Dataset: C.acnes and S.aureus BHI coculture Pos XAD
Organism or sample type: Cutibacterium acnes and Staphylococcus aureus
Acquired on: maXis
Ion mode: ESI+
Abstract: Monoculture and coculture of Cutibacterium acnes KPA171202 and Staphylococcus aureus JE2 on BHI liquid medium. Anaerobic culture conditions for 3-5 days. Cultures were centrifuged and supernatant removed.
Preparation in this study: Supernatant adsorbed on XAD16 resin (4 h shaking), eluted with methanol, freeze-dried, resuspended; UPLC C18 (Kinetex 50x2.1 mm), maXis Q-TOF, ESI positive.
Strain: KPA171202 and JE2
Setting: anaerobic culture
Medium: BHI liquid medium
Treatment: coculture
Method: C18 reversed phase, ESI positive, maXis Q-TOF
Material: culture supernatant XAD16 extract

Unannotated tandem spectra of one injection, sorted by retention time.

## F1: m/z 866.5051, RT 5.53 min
229.1527:9 244.1280:8 245.1160:7 342.1788:7 344.1812:13 473.2749:100 474.2788:29 572.3452:7 656.3611:14 657.3651:9

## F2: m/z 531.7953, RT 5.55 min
169.1331:14 183.1124:18 197.1264:13 215.1381:100 216.1411:12 229.1534:44 272.1599:15 275.1748:19 308.1975:11 409.2446:10

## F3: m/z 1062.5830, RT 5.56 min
215.1384:23 409.2436:24 519.2917:22 537.3035:35 620.3439:17 638.3503:100 639.3539:28 848.4522:37 852.4843:83 853.4869:35

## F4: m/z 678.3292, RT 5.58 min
199.0709:21 212.1021:18 229.1539:100 230.1576:13 244.1286:11 245.1136:20 270.1069:9 440.2490:26 534.2184:24 647.3030:17

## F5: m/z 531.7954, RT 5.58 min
183.1109:19 183.1463:10 215.1384:100 216.1405:11 229.1533:61 230.1594:8 272.1612:8 275.1748:24 308.1967:11 409.2429:10

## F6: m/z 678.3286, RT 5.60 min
199.0698:19 212.1024:16 229.1536:100 230.1575:12 244.1290:30 245.1138:45 246.1310:8 440.2483:23 534.2188:23 647.3011:13

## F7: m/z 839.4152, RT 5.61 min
245.1124:32 256.1276:14 284.1229:100 285.1236:14 369.2123:35 397.2061:74 398.2107:14 496.2741:27 643.3282:61 644.3325:26

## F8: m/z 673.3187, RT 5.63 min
147.0762:17 183.1498:4 226.1164:3 227.1020:8 229.1526:5 244.1284:100 245.1299:13 267.1326:26 268.1322:2 341.1782:3

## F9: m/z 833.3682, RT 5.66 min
136.0753:10 185.0924:9 260.1229:100 261.1252:12 326.2052:7 340.1490:34 383.1905:16 411.1866:41 412.1882:8 574.2499:9

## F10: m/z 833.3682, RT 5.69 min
229.1551:15 244.1288:12 260.1235:100 261.1291:11 326.2066:14 340.1505:35 360.1904:11 383.1901:16 411.1867:40 412.1852:10

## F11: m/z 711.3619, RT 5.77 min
226.1182:9 229.1544:18 323.1716:20 331.1609:22 428.2127:100 429.2159:22 526.2708:9 599.3204:13 673.3376:19 698.3876:18

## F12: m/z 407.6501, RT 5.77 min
120.0783:12 136.0744:15 148.0778:12 197.1270:100 203.0994:12 204.1362:31 225.1240:12 238.1686:11 293.1509:10 364.1349:28

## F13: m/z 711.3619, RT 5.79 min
229.1534:22 278.1487:9 323.1709:17 331.1595:25 428.2132:100 429.2166:21 599.3164:13 673.3376:19 698.3859:14 709.3173:9

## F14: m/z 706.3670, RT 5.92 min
230.1127:100 231.1156:11 337.2216:23 365.2169:26 383.2271:27 411.2215:40 412.2261:11 574.2864:13 594.3248:18 609.3367:15

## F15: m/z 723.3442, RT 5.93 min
212.1013:23 229.1534:100 230.1564:14 289.1009:20 360.1393:17 439.2915:19 440.2487:33 440.2897:8 441.2484:8 534.2194:20

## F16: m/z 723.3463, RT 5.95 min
212.1014:23 229.1536:100 230.1587:12 289.1013:17 360.1385:17 439.2908:14 440.2488:29 441.2510:8 534.2188:20 720.3577:10

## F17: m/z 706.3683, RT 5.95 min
229.1508:12 230.1122:100 231.1157:10 245.1212:9 337.2225:16 365.2167:21 383.2271:17 411.2210:24 594.3203:13 609.3409:12

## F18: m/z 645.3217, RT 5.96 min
183.1498:11 211.1430:11 215.1374:12 229.1536:24 230.1131:11 349.1456:12 389.1786:11 462.2317:18 532.2402:45 645.3250:100

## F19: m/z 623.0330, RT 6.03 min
331.9517:15 393.9686:27 413.9748:16 415.9731:16 455.9872:24 475.9948:22 477.9881:41 540.0056:100 558.0190:31 623.0322:94

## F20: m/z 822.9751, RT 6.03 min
215.1369:6 226.1537:4 229.1535:11 244.1263:6 245.1114:6 254.1459:7 263.1394:14 360.1907:100 361.1938:24 638.3495:7

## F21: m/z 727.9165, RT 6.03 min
147.0759:16 215.1364:36 229.1535:46 230.1134:20 244.1282:100 272.1596:15 325.1384:18 437.2047:24 440.2500:18 550.2842:17

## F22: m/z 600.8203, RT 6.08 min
211.1427:23 217.1328:23 229.1531:74 245.1279:20 247.1182:26 275.1123:23 286.1749:26 383.2274:100 384.2316:26 411.2221:28

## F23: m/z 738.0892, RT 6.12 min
199.1068:17 226.1543:44 227.1012:37 229.1526:24 245.1116:17 254.1489:39 344.1802:100 455.2633:18 583.3231:59 584.3269:21

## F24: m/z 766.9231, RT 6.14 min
169.1331:23 227.1014:26 344.1802:100 381.2112:28 409.2066:71 480.2798:24 508.2752:96 509.2778:32 583.3232:72 607.3444:44

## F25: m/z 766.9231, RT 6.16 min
227.1015:28 344.1814:94 381.2117:29 409.2065:81 480.2796:25 508.2749:100 509.2797:27 583.3236:71 584.3273:22 607.3423:31

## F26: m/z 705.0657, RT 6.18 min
226.1532:26 244.1276:16 245.1122:100 246.1142:13 254.1498:19 308.1939:10 342.1787:10 455.2630:13 583.3228:21 638.3531:9

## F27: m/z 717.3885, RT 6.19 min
169.1332:13 245.1121:100 310.1385:13 381.2124:21 409.2072:45 508.2766:44 509.2789:14 583.3239:41 584.3256:16 607.3452:15

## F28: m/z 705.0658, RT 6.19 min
226.1549:26 244.1273:25 245.1130:100 246.1150:13 254.1487:14 342.1789:11 411.1875:8 455.2633:11 583.3239:25 638.3514:13

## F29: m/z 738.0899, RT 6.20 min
226.1534:56 227.1020:53 229.1531:26 245.1150:36 254.1495:35 344.1800:100 345.1849:26 455.2653:23 583.3215:63 638.3534:25

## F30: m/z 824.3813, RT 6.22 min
212.1022:19 229.1534:100 230.1576:15 440.2482:57 473.1642:22 491.1756:71 492.1774:18 534.2186:28 562.2140:38 647.3044:18

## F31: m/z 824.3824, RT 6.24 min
212.1031:22 229.1535:100 230.1567:17 440.2493:55 441.2581:14 473.1669:23 491.1771:54 534.2163:23 562.2135:37 647.3029:19

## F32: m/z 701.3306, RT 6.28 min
212.1008:23 227.0644:17 229.1531:100 245.0788:20 245.1123:51 254.1513:16 288.1197:16 316.1146:25 440.2483:32 534.2175:30

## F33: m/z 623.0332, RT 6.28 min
393.9701:23 413.9766:12 415.9709:12 455.9884:19 475.9924:18 477.9890:37 540.0056:100 541.0076:12 558.0147:30 623.0322:95

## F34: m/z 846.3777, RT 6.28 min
229.1525:55 230.1122:54 234.1068:78 245.1141:96 420.2115:54 452.1820:56 595.2685:47 670.3389:100 671.3388:41 693.2447:43

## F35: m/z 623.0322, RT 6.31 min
393.9698:23 413.9748:11 415.9723:11 455.9859:19 475.9932:16 477.9898:42 540.0058:83 541.0054:12 558.0170:30 623.0333:100

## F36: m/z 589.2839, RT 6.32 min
173.0556:52 189.1251:44 229.1529:35 240.1337:38 255.1127:49 263.1344:35 283.1037:37 286.1371:53 304.1484:100 360.1937:27

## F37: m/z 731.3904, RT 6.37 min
169.1331:16 229.1535:30 245.1137:100 246.1174:12 344.1790:19 437.1999:39 455.2609:13 536.2678:30 583.3215:48 584.3267:20

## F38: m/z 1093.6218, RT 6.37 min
227.1003:10 245.1154:17 344.1797:100 345.1840:15 376.1847:16 472.2348:12 583.3222:20 638.3508:13 926.4961:27 927.5038:15

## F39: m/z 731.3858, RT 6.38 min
229.1538:41 245.1126:100 338.1306:11 344.1805:21 406.1933:12 437.2020:29 455.2679:13 536.2689:32 583.3206:39 584.3177:12

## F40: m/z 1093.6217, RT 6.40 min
229.1542:15 245.1131:21 344.1805:100 345.1812:15 376.1841:16 377.1917:15 440.2540:15 714.3477:20 926.5033:23 1091.5680:14

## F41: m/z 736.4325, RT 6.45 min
229.1548:5 244.1287:5 245.1305:2 307.1230:13 308.1320:2 406.1945:100 407.1975:20 408.2018:4

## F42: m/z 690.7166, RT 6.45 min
133.0860:11 229.1545:59 245.1136:100 246.1167:18 342.1802:17 406.1930:23 455.2637:13 583.3235:28 584.3276:11 638.3490:12

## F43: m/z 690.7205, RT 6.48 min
120.0794:18 133.0868:19 212.1034:16 215.1394:32 229.1522:70 244.1292:16 245.1133:100 326.2090:22 583.3232:28 584.3273:16

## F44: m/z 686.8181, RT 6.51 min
183.1450:12 212.1025:21 215.1404:28 229.1534:100 230.1117:26 244.1308:18 245.1151:32 326.2023:22 440.2495:14 534.2134:16

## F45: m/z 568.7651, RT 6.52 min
186.1228:100 201.1233:51 214.1173:30 229.1541:22 231.0971:41 266.1476:16 284.1253:65 312.1524:41 369.2102:23 397.2093:48

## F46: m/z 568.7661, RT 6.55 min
186.1226:100 187.1237:14 201.1220:34 214.1168:15 229.1538:18 284.1227:55 312.1550:25 369.2139:16 397.2057:29 496.2755:13

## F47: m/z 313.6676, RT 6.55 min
116.0707:12 132.1022:3 178.0608:13 206.0550:27 231.0845:3 273.1330:100 274.1362:14 275.1370:3 301.1288:12 302.1361:4

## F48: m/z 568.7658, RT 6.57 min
141.1026:16 169.0966:21 186.1230:100 201.1231:40 214.1187:22 284.1240:68 312.1534:30 369.2116:21 397.2083:39 496.2761:14

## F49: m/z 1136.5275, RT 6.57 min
284.1233:30 397.2072:53 496.2756:26 497.2346:22 610.3274:27 825.4391:52 923.4117:92 924.4199:33 1038.5465:29 1136.5242:100

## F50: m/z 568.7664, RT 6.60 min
155.0801:12 186.1233:100 201.1223:38 214.1182:23 284.1232:59 285.1251:11 312.1558:29 369.2121:19 397.2067:38 496.2765:16

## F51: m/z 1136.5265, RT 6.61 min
397.2070:35 496.2757:22 610.3182:25 709.3860:29 825.4392:55 826.4399:29 923.4138:84 924.4180:47 1038.5455:27 1136.5277:100

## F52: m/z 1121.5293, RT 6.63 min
230.1165:5 337.2222:6 365.2203:15 366.2215:7 594.3262:17 595.3291:13 596.3232:5 1104.4946:8 1105.5095:6 1121.5327:100

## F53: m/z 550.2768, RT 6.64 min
155.0825:30 183.1471:35 213.0888:21 229.1535:14 230.1130:100 231.1163:19 252.1338:16 337.2224:48 359.1600:28 365.2146:26

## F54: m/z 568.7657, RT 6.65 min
155.0805:13 169.0962:15 186.1228:100 201.1221:38 214.1178:22 284.1228:75 312.1541:31 369.2114:20 397.2064:42 496.2751:16

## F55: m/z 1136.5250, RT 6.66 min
284.1219:21 397.2078:30 496.2746:28 610.3167:24 709.3886:23 825.4327:58 923.4123:97 924.4180:51 1038.5494:25 1136.5234:100

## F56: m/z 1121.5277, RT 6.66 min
230.1139:14 245.1119:12 337.2220:10 365.2219:12 583.3250:14 594.3277:15 595.3265:13 781.4597:11 1104.5217:10 1121.5345:100

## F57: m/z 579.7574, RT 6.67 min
141.1023:9 169.0947:10 186.1226:100 187.1257:8 201.1212:10 214.1185:27 284.1213:19 312.1551:8 369.2073:7 397.2073:12

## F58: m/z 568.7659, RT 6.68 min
141.1017:12 169.0962:16 186.1229:100 201.1222:36 214.1176:22 284.1233:66 312.1541:29 369.2120:20 397.2068:39 496.2766:16

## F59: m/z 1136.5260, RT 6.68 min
397.2068:30 496.2761:23 610.3203:18 709.3869:20 825.4362:48 826.4404:20 923.4118:94 924.4169:41 1038.5482:21 1136.5284:100

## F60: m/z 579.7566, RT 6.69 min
127.0875:8 141.1005:10 169.0979:18 186.1226:100 187.1268:11 201.1230:9 214.1179:15 284.1207:16 369.2100:9 397.2069:14

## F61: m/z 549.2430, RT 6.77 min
133.0867:19 177.1114:18 213.0886:24 229.1550:100 230.1127:27 241.0798:18 244.0875:24 244.1268:16 258.1095:15 369.1443:23

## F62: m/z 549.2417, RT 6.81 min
133.0847:16 229.1531:100 230.1553:18 241.0831:25 244.0911:18 245.1106:14 258.1062:11 351.1265:10 355.1241:17 369.1378:24

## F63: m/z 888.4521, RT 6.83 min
155.0804:8 229.1535:61 230.1581:6 286.1753:16 337.2229:4 359.1577:29 360.1622:7 383.2275:100 384.2322:22 506.2263:5

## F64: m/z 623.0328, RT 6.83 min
331.9531:12 393.9708:24 413.9745:17 415.9736:13 455.9876:19 475.9941:22 477.9879:39 540.0055:100 558.0162:29 623.0322:93

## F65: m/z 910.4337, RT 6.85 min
229.1554:7 230.1172:4 244.1292:6 245.1158:5 383.2263:9 428.2102:5 649.3234:4 797.3465:9 798.3553:5 910.4323:100

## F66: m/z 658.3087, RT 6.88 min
120.0840:4 133.0855:12 191.1287:5 227.0981:7 229.1513:8 230.1139:5 245.1120:100 246.1162:16 267.1326:31 303.1796:12

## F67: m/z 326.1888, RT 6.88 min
116.0705:23 130.0474:16 147.0745:18 169.1326:21 179.1168:92 184.1314:20 207.1121:53 227.1017:17 244.1281:58 324.1925:100

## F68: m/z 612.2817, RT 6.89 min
133.0854:20 186.1228:54 214.1190:27 244.1279:17 280.1431:100 281.1458:40 284.1247:14 308.1364:22 369.2108:14 397.2108:23

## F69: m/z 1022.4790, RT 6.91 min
244.1274:33 245.1145:48 284.1204:28 383.1997:25 397.2056:34 496.2770:66 595.3483:33 673.3524:38 924.5111:34 1022.4869:100

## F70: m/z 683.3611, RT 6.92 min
133.0606:4 213.0867:12 214.1045:2 229.1535:3 230.1124:100 231.1149:11 327.1913:5 329.1836:2 355.1861:10

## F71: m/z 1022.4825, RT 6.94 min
245.1107:20 284.1212:21 383.1905:31 397.2068:20 468.2798:18 496.2747:54 595.3463:33 924.4988:54 925.4995:23 1022.4814:100

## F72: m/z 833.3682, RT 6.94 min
159.0761:15 185.0915:15 225.1213:10 260.1230:100 261.1232:19 340.1550:12 383.1903:17 411.1835:53 423.1886:15 574.2502:11

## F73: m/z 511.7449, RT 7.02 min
155.0774:17 197.1283:12 201.1230:24 268.1509:100 284.1249:39 312.1534:46 330.1670:16 369.2099:14 397.2052:22 496.2712:18

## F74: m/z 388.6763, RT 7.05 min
136.0748:66 159.0762:25 185.0921:11 197.1276:85 198.1312:8 203.1020:100 204.1030:8 225.1213:21 340.1540:10 383.1945:8

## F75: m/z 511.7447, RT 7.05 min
155.0795:12 201.1226:20 245.1158:10 268.1505:100 284.1241:30 312.1563:25 330.1587:9 369.2090:14 397.2091:21 496.2752:11

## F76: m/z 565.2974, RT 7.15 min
193.0949:64 213.0875:12 221.0906:27 226.1182:31 230.1127:100 231.1163:14 243.1359:10 339.2012:13 446.2014:20 468.2450:29

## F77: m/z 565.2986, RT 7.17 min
193.0958:70 213.0872:16 221.0911:36 226.1179:35 230.1126:100 231.1173:9 339.2007:14 446.2053:15 468.2446:24 559.2903:11

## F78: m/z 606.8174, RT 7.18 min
120.0805:14 133.0853:15 136.0744:35 183.1477:31 213.0876:18 217.1299:17 229.1539:21 230.1125:100 337.2216:43 365.2171:31

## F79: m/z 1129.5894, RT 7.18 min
221.0896:27 446.1996:48 468.2434:35 559.2848:41 688.3311:100 689.3365:20 801.4085:53 802.4207:22 900.4844:32 901.4880:24

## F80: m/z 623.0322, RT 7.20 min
284.1245:11 393.9704:20 413.9780:11 415.9734:15 455.9889:19 475.9929:22 477.9887:36 540.0046:91 558.0167:32 623.0323:100

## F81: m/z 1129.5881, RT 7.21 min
221.0901:23 446.2019:33 468.2511:19 559.2864:41 560.2852:19 688.3354:100 689.3266:44 801.4227:53 802.4095:29 900.4830:42

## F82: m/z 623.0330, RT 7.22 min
351.9583:12 393.9696:24 415.9692:12 455.9864:20 475.9924:16 477.9874:37 540.0059:100 541.0069:14 558.0164:35 623.0319:89

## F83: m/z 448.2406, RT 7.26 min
133.0651:26 156.1010:9 193.0993:19 193.1297:10 206.1112:8 221.0907:13 252.1156:8 349.1722:88 350.1762:29 448.2404:100

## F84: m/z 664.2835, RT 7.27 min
136.0724:43 177.1113:8 203.1013:100 204.1046:11 215.1388:7 227.1057:8 229.1544:7 244.1261:11 245.1062:9 622.0311:8

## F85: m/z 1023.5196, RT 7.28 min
183.1495:3 229.1528:9 230.1128:4 244.1319:4 245.1112:10 383.2297:4 583.3253:4 827.4286:7 910.4277:7 1023.5198:100

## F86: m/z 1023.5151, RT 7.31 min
215.1403:3 229.1518:3 244.1272:5 245.1136:11 344.1691:3 383.2315:7 384.2300:4 583.3165:6 910.4220:8 1023.5202:100

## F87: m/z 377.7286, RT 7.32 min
169.1317:21 170.0598:14 174.1266:96 188.1423:65 227.1011:29 244.1290:47 287.2099:100 288.2117:24 315.2047:92 316.2079:23

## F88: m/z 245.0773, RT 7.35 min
120.0426:49 120.0811:71 124.0816:52 128.0578:41 130.0274:78 171.0510:53 174.1076:45 197.0906:41 219.0909:100 227.1019:43

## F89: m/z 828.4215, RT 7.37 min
211.1434:42 229.1542:24 358.1643:95 359.1651:28 386.1588:69 475.2221:100 476.2279:25 503.2162:25 596.2992:28 711.3660:41

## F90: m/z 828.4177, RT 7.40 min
211.1430:27 229.1548:20 358.1654:100 359.1709:30 386.1602:73 387.1658:19 475.2224:75 476.2234:25 596.2946:24 711.3550:21

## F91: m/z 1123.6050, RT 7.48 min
295.1638:51 344.1792:79 392.2153:53 472.2427:30 539.2847:100 540.2926:29 583.3220:49 652.3693:68 653.3721:34 780.4325:28

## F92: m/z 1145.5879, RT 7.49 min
229.1563:3 244.1277:3 245.1223:3 454.2177:3 472.2276:5 540.2875:3 652.3679:4 781.4500:3 948.4767:3 1145.5880:100

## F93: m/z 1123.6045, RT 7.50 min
295.1620:49 344.1800:74 392.2165:55 472.2430:35 511.2921:30 539.2875:100 540.2895:31 583.3246:59 652.3731:90 653.3726:39

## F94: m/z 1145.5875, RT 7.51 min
229.1575:7 244.1291:4 245.1105:7 373.1685:4 383.2208:4 392.2178:4 583.3204:4 654.3676:6 827.4353:5 1145.5880:100

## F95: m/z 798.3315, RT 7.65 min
245.1129:7 372.1574:6 437.1890:6 459.1862:28 460.1858:5 528.2038:10 556.2050:6 574.2111:15 575.2193:7 798.3321:100

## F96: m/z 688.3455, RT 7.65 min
183.1492:48 211.1436:57 229.1533:15 245.1156:11 268.0705:42 326.2056:12 335.1493:100 336.1541:18 363.1443:59 364.1464:13

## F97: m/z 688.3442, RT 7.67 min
116.0694:20 183.1488:75 211.1432:68 268.0719:38 326.2100:16 335.1493:100 336.1541:19 363.1433:62 364.1476:22 460.1946:15

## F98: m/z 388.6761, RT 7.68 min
136.0800:7 159.0763:13 159.1165:10 177.1267:6 185.0885:8 197.1288:24 198.1355:6 203.1033:35 225.1225:11 373.2698:100

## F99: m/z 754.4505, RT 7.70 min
169.1319:10 188.1445:10 229.1557:12 244.1281:100 287.2111:25 315.2061:53 316.2092:18 412.2581:17 437.1862:12 440.2518:14

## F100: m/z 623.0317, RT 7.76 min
331.9508:14 393.9706:21 413.9753:12 415.9690:15 455.9861:22 475.9923:24 477.9901:43 540.0062:91 558.0190:31 623.0311:100

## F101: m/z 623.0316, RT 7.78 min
393.9697:23 413.9747:14 415.9710:12 455.9857:18 475.9921:22 477.9893:38 540.0059:99 541.0086:14 558.0165:32 623.0319:100

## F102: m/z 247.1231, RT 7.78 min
124.0865:12 130.0633:74 131.0681:10 148.0933:6 217.0879:35 218.0949:75 219.0971:13 243.0850:12 244.0938:12 245.1062:100

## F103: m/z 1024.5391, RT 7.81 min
245.1124:67 295.1639:100 355.1608:23 392.2202:83 511.2889:45 539.2844:97 540.2869:25 583.3275:36 652.3725:52 653.3770:24

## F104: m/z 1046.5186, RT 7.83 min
227.0971:4 229.1549:9 245.1163:7 295.1651:5 344.1691:4 440.2549:5 530.2452:7 583.3216:4 653.2632:4 1046.5217:100

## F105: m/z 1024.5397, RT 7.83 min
245.1131:52 295.1641:75 355.1560:23 392.2148:55 511.2899:33 539.2871:100 540.2871:35 583.3273:42 652.3721:49 653.3796:25

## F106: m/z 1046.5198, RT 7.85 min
229.1536:3 231.1161:2 244.1274:3 245.1000:3 260.1213:2 344.1771:2 539.2676:3 583.3400:3 638.3505:2 1046.5193:100

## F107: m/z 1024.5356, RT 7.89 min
245.1134:85 295.1653:79 355.1618:29 392.2169:99 511.2885:41 539.2865:100 540.2886:29 583.3222:58 652.3725:71 653.3712:34

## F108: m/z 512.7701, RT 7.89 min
116.0687:15 170.1152:16 217.1302:13 245.1148:100 266.1374:21 283.1245:13 295.1650:45 342.1828:14 392.2215:14 455.2674:12

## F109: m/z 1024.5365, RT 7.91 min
245.1107:40 295.1649:66 373.1693:23 392.2151:73 511.2910:37 539.2863:100 540.2891:31 583.3253:40 652.3704:77 780.4290:23

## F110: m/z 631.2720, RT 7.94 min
183.0908:10 184.0747:17 188.0696:7 229.0962:100 230.0989:13 241.0796:14 255.1440:7 258.1078:23 276.1185:11 283.1400:8

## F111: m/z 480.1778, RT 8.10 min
130.0616:9 131.0467:10 207.1120:16 237.0491:8 251.1410:16 270.0375:22 367.0489:8 367.0908:100 368.0986:22 480.1773:44

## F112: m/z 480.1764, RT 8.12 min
209.0891:6 236.1067:6 270.0401:12 274.1023:5 347.8288:5 367.0939:100 368.0918:11 382.1758:5 434.2023:7 480.1750:34

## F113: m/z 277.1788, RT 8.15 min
119.0450:11 120.0778:9 147.0435:100 159.0868:20 165.0560:11 184.0744:43 202.0866:15 203.1024:21 204.1100:11 251.0796:27

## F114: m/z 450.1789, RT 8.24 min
130.0636:70 131.0687:8 245.1057:36 246.1113:23 257.1065:26 258.1100:8 275.1171:25 303.1091:8 321.1212:100 322.1274:19

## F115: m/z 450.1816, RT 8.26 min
130.0640:70 232.0977:10 245.1067:60 246.1109:19 257.1063:26 258.1086:6 275.1180:34 303.1107:9 321.1213:100 322.1237:23

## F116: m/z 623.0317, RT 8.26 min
331.9533:11 393.9674:17 413.9740:15 415.9699:11 455.9859:15 475.9918:22 477.9884:39 540.0058:100 558.0170:34 623.0336:93

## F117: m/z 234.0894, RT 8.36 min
129.0488:9 152.0730:5 193.1329:7 204.0813:6 206.0949:70 207.0979:16 208.1024:7 208.9419:5 218.0910:8 234.0922:100

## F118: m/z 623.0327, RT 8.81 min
393.9689:24 413.9768:16 415.9704:16 455.9888:21 475.9938:22 477.9878:38 540.0056:100 541.0112:14 558.0186:35 623.0327:94
